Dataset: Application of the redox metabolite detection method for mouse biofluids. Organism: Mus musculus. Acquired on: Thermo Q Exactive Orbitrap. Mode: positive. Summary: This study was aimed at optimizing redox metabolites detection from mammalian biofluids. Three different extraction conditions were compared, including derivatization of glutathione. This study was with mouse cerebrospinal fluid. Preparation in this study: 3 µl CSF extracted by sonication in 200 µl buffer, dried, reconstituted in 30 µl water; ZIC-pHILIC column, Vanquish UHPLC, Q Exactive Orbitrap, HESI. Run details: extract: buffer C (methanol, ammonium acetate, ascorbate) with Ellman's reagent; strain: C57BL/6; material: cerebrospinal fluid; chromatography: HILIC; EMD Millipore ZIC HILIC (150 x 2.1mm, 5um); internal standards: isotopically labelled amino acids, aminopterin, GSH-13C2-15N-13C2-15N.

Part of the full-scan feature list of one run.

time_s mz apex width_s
142 135.101 2.3e6 9
142 344.227 6.7e5 9
142 89.060 2.6e5 9
142 152.128 2.2e5 9
142 372.258 1.4e5 9
144 222.031 2.6e5 8
145 300.201 7.6e5 6
145 283.175 4.5e5 6
145 328.232 3.7e5 6
145 362.253 3.3e5 8
145 299.033 3.0e5 8
145 254.094 2.8e5 18
145 325.970 2.5e5 11
145 309.253 1.4e5 17
147 192.159 5.4e6 9
147 535.022 9.2e5 8
147 198.149 4.5e5 6
147 216.159 2.7e5 6
147 261.217 1.9e5 4
147 174.149 1.6e5 11
147 448.290 1.4e5 189
148 239.148 1.4e6 6
148 239.066 6.6e5 8
148 284.206 5.2e5 6
148 256.175 3.8e5 6
148 284.196 2.9e5 64
151 74.096 1.6e7 20
151 223.052 1.4e5 18
153 240.078 7.6e6 15
153 195.057 3.3e5 15
153 196.126 1.9e5 14
153 242.094 1.7e5 14
153 205.041 1.3e5 15
154 177.046 1.2e5 15
157 221.110 7.2e6 18
157 195.123 1.9e6 15
157 383.995 2.2e5 14
159 427.959 3.2e5 17
159 211.180 1.3e5 97
160 281.222 1.9e5 21
160 74.098 1.5e5 41
163 181.026 1.9e5 12
163 167.081 1.3e5 15
168 514.931 1.8e5 28
168 125.071 1.8e5 39
171 386.977 1.4e5 17
174 151.096 1.6e6 12
174 268.960 7.7e5 39
174 168.123 3.5e5 12
174 436.341 2.5e5 184
174 407.269 2.2e5 162
174 256.073 2.1e5 27
174 267.206 1.9e5 16
175 74.096 1.4e7 20
175 206.139 1.9e5 13
178 74.096 9.4e6 6
181 144.982 8.6e5 18
181 417.020 2.5e5 21
181 415.042 1.4e5 28
183 169.097 1.2e5 16
184 208.154 1.5e5 16
187 504.887 1.3e5 18
189 74.096 1.2e7 30
189 253.191 1.0e6 18
189 155.081 5.6e5 16
192 498.879 1.5e5 18
193 123.055 3.0e6 10
193 505.981 9.0e5 18
193 482.905 4.7e5 27
193 472.915 2.0e5 18
195 477.949 3.1e6 30
195 153.066 8.5e5 15
195 154.050 1.8e5 13
195 170.117 1.7e5 21
201 900.857 2.5e5 15
201 910.848 1.9e5 19
205 474.008 1.4e7 21
205 532.014 1.5e5 24
207 878.876 1.6e6 15
207 466.906 1.3e6 24
207 873.920 6.2e5 16
207 502.040 2.2e5 22
208 523.955 1.3e5 19
211 450.932 7.2e6 21
211 449.980 1.2e5 28
213 846.903 5.8e5 15
213 445.945 4.3e5 26
214 74.096 6.4e6 6
214 239.175 2.1e6 19
214 410.940 7.7e5 29
214 121.039 6.5e5 6
214 428.950 1.7e5 23
216 445.977 6.9e7 28
216 139.050 5.3e5 22
216 449.967 3.6e5 28
218 121.039 6.9e5 13
218 167.081 3.2e5 18
220 185.092 4.8e6 18
220 154.061 1.2e5 18
221 74.096 6.8e6 12
227 113.071 3.1e5 16
236 150.112 8.5e5 19
236 118.122 1.7e5 18
239 74.096 5.5e6 13
243 74.096 4.6e6 18
245 257.076 1.6e5 28
248 130.159 7.7e5 6
248 268.103 2.8e5 22
252 180.086 1.7e5 48
254 417.996 1.6e5 28
255 413.960 1.4e5 25
256 414.230 1.4e5 29
262 414.005 1.2e8 37
262 809.977 3.2e6 35
262 396.979 2.3e5 35
265 378.968 1.1e6 35
265 414.042 3.4e5 32
265 413.781 1.6e5 31
267 442.036 2.2e6 45
267 414.034 8.3e5 38
267 114.091 5.7e5 144
267 414.028 5.5e5 29
267 135.101 5.4e5 108
267 414.058 1.4e5 19
270 491.982 2.1e5 63
271 398.977 1.0e6 10
271 355.005 3.4e5 13
273 220.118 1.9e6 12
273 337.030 2.7e5 22
273 143.081 1.9e5 16
274 418.961 6.1e6 50
274 814.932 2.1e6 104
275 114.066 7.1e5 7
278 74.096 4.4e6 23
278 297.180 2.4e5 21
281 210.133 4.2e5 19
281 450.933 3.4e5 41
283 114.066 1.1e6 7
289 474.009 1.8e5 74
290 74.096 4.7e6 15
292 434.935 7.1e5 68
292 816.930 4.6e5 60
293 166.086 2.0e6 10
296 176.113 6.3e6 19
296 129.105 3.2e6 19
296 120.081 1.5e6 18
296 175.110 4.4e5 19
296 158.117 3.6e5 21
298 118.086 1.2e5 21
299 128.101 2.3e5 19
300 239.139 3.2e5 74
300 201.087 1.6e5 43
300 902.815 1.3e5 51
302 74.096 4.9e6 10
302 304.299 1.4e5 189
312 137.046 4.5e5 12
317 74.096 4.2e6 15
324 173.092 2.4e5 21
326 74.096 5.1e6 16
327 132.102 2.7e5 9
327 837.917 1.6e5 89
328 436.341 2.4e5 194
333 139.119 1.5e6 15
333 144.102 5.0e5 19
333 448.363 3.4e5 190
333 545.460 2.1e5 189
339 74.096 4.5e6 6
339 132.102 4.3e5 42
340 836.914 4.4e5 86
340 572.488 2.3e5 183
342 544.457 5.7e5 234
343 448.290 1.2e5 178
346 137.046 2.8e5 7
348 414.005 3.6e6 6
348 445.977 9.7e5 6
348 284.196 2.3e5 173
348 111.092 1.3e5 6
351 130.159 2.1e6 86
351 440.943 2.9e5 56
352 74.096 4.4e6 36
354 204.123 1.6e6 19
360 106.086 1.7e5 19
361 137.046 4.3e5 16
363 130.159 3.3e6 19
363 92.110 3.4e5 19
364 139.119 2.1e6 16
364 118.086 1.4e6 16
370 192.050 1.3e6 43
370 432.105 1.4e5 30
373 165.051 2.1e5 27
375 181.028 1.3e5 27
376 806.940 1.6e5 12
378 388.987 1.4e6 7
378 414.005 1.3e6 6
378 445.977 6.5e5 6
378 419.964 2.5e5 6
378 238.099 2.4e5 6
378 219.097 1.7e5 9
378 524.042 1.6e5 12
378 348.994 1.4e5 7
379 367.005 1.5e6 9
379 404.961 2.7e5 9
379 776.966 1.9e5 7
379 410.968 1.8e5 12
380 156.072 5.0e6 9
380 150.058 2.4e6 10
380 138.049 1.6e6 9
380 164.092 1.2e6 6
380 188.070 7.4e5 16
380 205.097 7.3e5 16
380 133.032 4.7e5 9
380 155.069 2.4e5 9
380 158.068 2.2e5 10
380 109.063 1.8e5 9
380 203.102 1.7e5 22
380 312.120 1.4e5 9
382 189.087 9.7e5 12
382 130.050 5.3e5 12
382 172.060 1.8e5 10
382 211.069 1.8e5 9
386 74.096 4.3e6 4
388 170.970 4.2e5 9
388 492.404 1.2e5 99
391 139.050 1.6e6 10
392 414.005 1.2e6 6
392 418.961 9.6e5 6
392 445.977 5.2e5 6
392 138.055 2.0e5 21
392 434.935 1.7e5 9
392 538.004 1.3e5 19
392 165.087 1.2e5 7
395 74.096 3.8e6 9
395 141.066 1.6e5 18
395 159.076 1.5e5 21
400 414.006 1.5e6 4
400 418.961 1.2e6 4
400 445.978 9.2e5 4
400 190.107 4.6e5 127
400 814.933 3.4e5 12
400 238.099 2.5e5 6
400 165.087 2.4e5 6
400 204.087 2.1e5 48
400 185.165 1.7e5 36
400 176.092 1.3e5 7
400 111.092 1.2e5 6
401 74.096 5.0e6 10
404 174.998 2.1e5 146
406 229.154 3.2e5 18
409 166.107 1.6e5 21
409 282.119 1.3e5 25
413 74.096 4.8e6 16
413 414.005 2.8e6 6
413 418.961 2.0e6 4
413 445.977 1.1e6 6
413 238.099 2.6e5 6
413 434.935 2.2e5 10
413 111.092 1.4e5 6
421 414.005 1.2e6 6
421 445.978 5.3e5 6
422 456.162 1.4e5 15
422 836.914 1.2e5 13
424 170.092 5.5e5 18
424 120.065 2.0e5 21
425 77.091 2.0e5 16
427 418.961 1.4e6 15
427 414.006 1.1e6 12
427 445.978 5.4e5 9
427 124.087 1.6e5 171
427 420.955 1.3e5 12
427 816.930 1.2e5 15
428 74.096 5.0e6 10
428 124.100 9.1e5 16
428 118.086 5.6e5 18
428 72.081 1.2e5 19
434 74.096 4.5e6 6
439 74.096 4.2e6 6
440 418.961 5.7e5 10
440 445.977 2.2e5 12
440 115.123 1.2e5 70
442 122.084 6.6e6 9
442 464.373 2.0e5 214
443 135.101 5.2e5 40
443 118.123 2.7e5 24
445 116.071 5.7e5 15
445 171.113 5.2e5 276
445 75.076 2.5e5 16
446 74.096 6.2e6 23
446 130.159 1.5e6 128
446 121.081 2.5e5 15
448 136.076 1.8e5 19
452 145.099 3.7e5 18
452 191.105 1.2e5 17
454 192.108 2.1e6 18
454 182.081 9.0e5 19
454 174.085 4.6e5 20
454 165.054 2.5e5 19
454 407.269 2.3e5 207
454 189.123 1.3e5 18
454 131.162 1.3e5 123
454 130.067 1.3e5 14
457 236.014 1.3e5 26
463 122.081 2.5e6 21
463 135.101 4.2e5 12
463 189.087 2.2e5 20
473 414.005 1.1e6 6
473 418.961 6.8e5 6
473 445.978 1.6e5 6
476 162.112 4.1e6 17
476 213.098 1.6e5 91
478 203.066 2.7e5 17
481 74.096 5.4e6 27
481 160.133 8.4e5 15
481 146.117 1.2e5 17
482 175.108 5.6e5 15
485 209.077 2.3e5 107
485 166.053 1.6e5 12
487 212.095 2.4e6 38
487 237.108 8.5e5 23
487 323.012 3.6e5 18
487 255.118 1.8e5 15
487 194.084 1.7e5 30
487 253.103 1.6e5 20
487 339.264 1.3e5 42
487 225.071 1.3e5 72
487 279.118 1.3e5 14
488 74.096 5.0e6 14
490 570.954 1.9e5 18
491 565.999 8.2e5 18
496 418.961 7.1e5 8
499 74.096 4.6e6 9
500 238.099 1.8e5 8
500 276.144 1.6e5 14
500 277.089 1.3e5 18
502 74.096 7.0e6 9
502 414.006 5.0e5 11
502 418.961 2.7e5 6
505 205.068 4.4e5 21
512 236.998 1.2e5 140
514 74.096 6.5e6 11
514 214.032 1.8e6 33
514 263.073 4.0e5 20
514 219.097 3.1e5 18
514 230.006 1.4e5 32
517 248.016 1.4e5 35
520 310.113 4.6e5 17
520 274.091 2.1e5 18
522 118.079 5.9e5 6
522 332.094 4.3e5 17
522 292.102 1.7e5 15
522 255.008 1.5e5 129
523 441.162 4.9e7 14
523 294.108 3.5e5 12
523 175.072 2.6e5 12
523 312.120 1.6e5 12
523 106.086 1.2e5 22
525 125.076 6.9e5 21
525 307.026 4.0e5 21
525 441.194 3.2e5 12
525 441.187 2.9e5 15
525 391.101 2.1e5 18
525 74.060 1.8e5 19
525 97.991 1.2e5 47
526 120.065 1.7e6 15
526 463.144 2.5e5 15
526 572.232 1.5e5 8
528 133.080 5.8e5 6
529 156.077 7.5e6 18
529 110.071 3.8e5 19
529 164.091 1.9e5 18
531 379.071 1.3e5 10
532 120.065 1.2e6 7
532 221.003 3.9e5 9
532 164.085 3.8e5 18
532 132.071 2.2e5 13
534 165.088 8.9e6 18
534 118.079 1.2e6 15
534 219.995 5.4e5 10
534 281.029 1.4e5 10
535 132.077 4.9e7 18
535 74.096 6.6e6 37
535 232.042 4.3e6 34
535 133.080 1.8e6 15
535 230.027 7.0e5 15
535 234.077 4.3e5 18
535 133.074 4.2e5 18
535 244.079 3.0e5 15
535 302.994 2.0e5 10
536 203.052 4.0e6 13
536 387.070 1.2e6 12
536 130.050 3.4e5 6
536 386.073 3.2e5 13
536 382.114 3.0e5 15
536 114.066 2.6e5 16
536 191.066 2.5e5 43
536 298.039 2.4e5 13
536 566.041 2.2e5 30
536 233.026 2.2e5 13
536 149.064 1.3e5 21
536 263.002 1.2e5 7
538 90.055 1.5e6 12
